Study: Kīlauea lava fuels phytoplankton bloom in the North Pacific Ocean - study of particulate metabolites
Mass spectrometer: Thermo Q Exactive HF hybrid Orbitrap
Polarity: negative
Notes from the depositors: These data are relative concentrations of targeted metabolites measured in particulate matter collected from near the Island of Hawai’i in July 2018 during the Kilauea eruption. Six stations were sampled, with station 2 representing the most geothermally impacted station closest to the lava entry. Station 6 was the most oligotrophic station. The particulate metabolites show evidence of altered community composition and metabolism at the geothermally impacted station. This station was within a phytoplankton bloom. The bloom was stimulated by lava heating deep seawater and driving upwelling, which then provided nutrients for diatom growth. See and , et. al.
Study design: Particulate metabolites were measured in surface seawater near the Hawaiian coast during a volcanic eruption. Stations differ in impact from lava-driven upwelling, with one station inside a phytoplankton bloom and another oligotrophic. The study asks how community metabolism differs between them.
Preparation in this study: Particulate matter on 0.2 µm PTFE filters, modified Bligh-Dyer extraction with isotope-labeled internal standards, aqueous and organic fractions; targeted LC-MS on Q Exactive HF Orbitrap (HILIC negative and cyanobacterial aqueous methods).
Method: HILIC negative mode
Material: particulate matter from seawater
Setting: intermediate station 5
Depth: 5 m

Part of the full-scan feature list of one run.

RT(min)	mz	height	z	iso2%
6.60	226.083	7.4e4	-	-
6.62	60.957	1.6e5	-	-
6.62	61.003	1.1e5	-	-
6.63	61.002	2.7e5	-	-
6.63	117.040	6.2e4	-	-
6.65	265.148	7.2e4	-	-
6.66	311.169	6.0e4	-	-
6.68	116.933	3.5e5	-	-
6.71	135.030	2.2e5	-	-
6.71	212.938	1.1e5	-	-
6.71	152.001	1.1e5	-	-
6.71	226.108	7.3e4	-	-
6.71	148.112	6.4e4	-	-
6.71	325.185	6.0e4	-	-
6.71	206.046	5.3e4	-	-
6.72	61.115	3.6e5	-	-
6.74	60.870	2.5e5	-	-
6.74	107.035	1.3e5	-	-
6.74	84.008	9.5e4	-	-
6.75	239.140	3.6e5	-	-
6.75	249.970	3.3e5	-	-
6.75	125.023	1.0e5	-	-
6.75	109.040	9.9e4	-	-
6.75	377.143	8.7e4	-	-
6.75	98.024	6.8e4	-	-
6.77	61.009	1.0e5	-	-
6.77	71.013	9.8e4	-	-
6.77	134.894	7.5e4	-	-
6.80	96.959	3.6e5	-	-
6.80	169.017	1.2e5	-	-
6.80	194.940	6.8e4	-	-
6.83	238.109	7.6e4	-	-
6.83	152.035	6.3e4	-	-
6.86	283.130	2.5e5	-	-
6.86	156.066	5.8e4	-	-
6.88	61.010	9.2e4	-	-
6.88	60.979	9.0e4	-	-
6.88	118.926	4.7e4	-	-
6.89	61.027	1.6e5	-	-
6.89	199.170	9.7e4	-	-
6.91	61.017	1.4e5	-	-
6.92	60.967	1.3e5	-	-
6.92	338.910	7.0e4	-	-
6.95	61.005	8.8e4	-	-
6.97	227.759	1.1e5	-	-
6.98	123.901	3.1e5	-	-
6.98	134.981	6.6e4	-	-
6.98	112.998	5.7e4	-	-
7.00	61.008	7.7e4	-	-
7.00	148.112	5.5e4	-	-
7.02	61.010	1.1e5	-	-
7.02	152.035	7.9e4	-	-
7.02	140.965	7.2e4	-	-
7.03	61.115	3.2e5	-	-
7.03	84.008	7.5e4	-	-
7.03	96.969	6.6e4	-	-
7.03	157.012	6.4e4	-	-
7.05	107.035	2.8e5	-	-
7.05	109.040	2.4e5	-	-
7.05	227.754	9.7e4	-	-
7.06	101.023	1.1e5	-	-
7.06	238.108	6.6e4	-	-
7.06	71.013	6.3e4	-	-
7.06	156.996	6.3e4	-	-
7.06	212.834	5.3e4	-	-
7.06	239.113	5.2e4	-	-
7.08	265.148	7.4e4	-	-
7.08	117.018	5.5e4	-	-
7.08	146.024	4.2e4	-	-
7.09	118.926	5.2e4	-	-
7.11	325.185	9.9e4	-	-
7.11	214.833	5.6e4	-	-
7.13	232.925	3.3e5	-	-
7.13	196.903	6.6e4	-	-
7.13	212.872	6.1e4	-	-
7.14	195.905	2.2e5	-	-
7.14	116.949	7.5e4	-	-
7.14	226.109	6.0e4	-	-
7.16	272.884	1.7e5	-	-
7.16	60.974	1.0e5	-	-
7.16	136.936	9.2e4	-	-
7.16	148.112	8.5e4	-	-
7.16	311.169	8.4e4	-	-
7.16	192.911	8.1e4	-	-
7.16	95.975	6.9e4	-	-
7.17	235.954	1.4e5	-	-
7.17	286.912	1.3e5	-	-
7.19	310.903	1.4e5	-	-
7.19	184.007	9.8e4	-	-
7.20	140.965	7.6e4	-	-
7.20	233.924	6.6e4	-	-
7.22	173.957	3.1e5	-	-
7.22	164.035	1.7e5	-	-
7.22	292.892	1.6e5	-	-
7.22	210.931	1.6e5	-	-
7.22	215.129	1.4e5	-	-
7.23	99.925	1.2e5	-	-
7.23	140.071	9.9e4	-	-
7.23	127.039	6.2e4	-	-
7.25	155.946	2.1e5	-	-
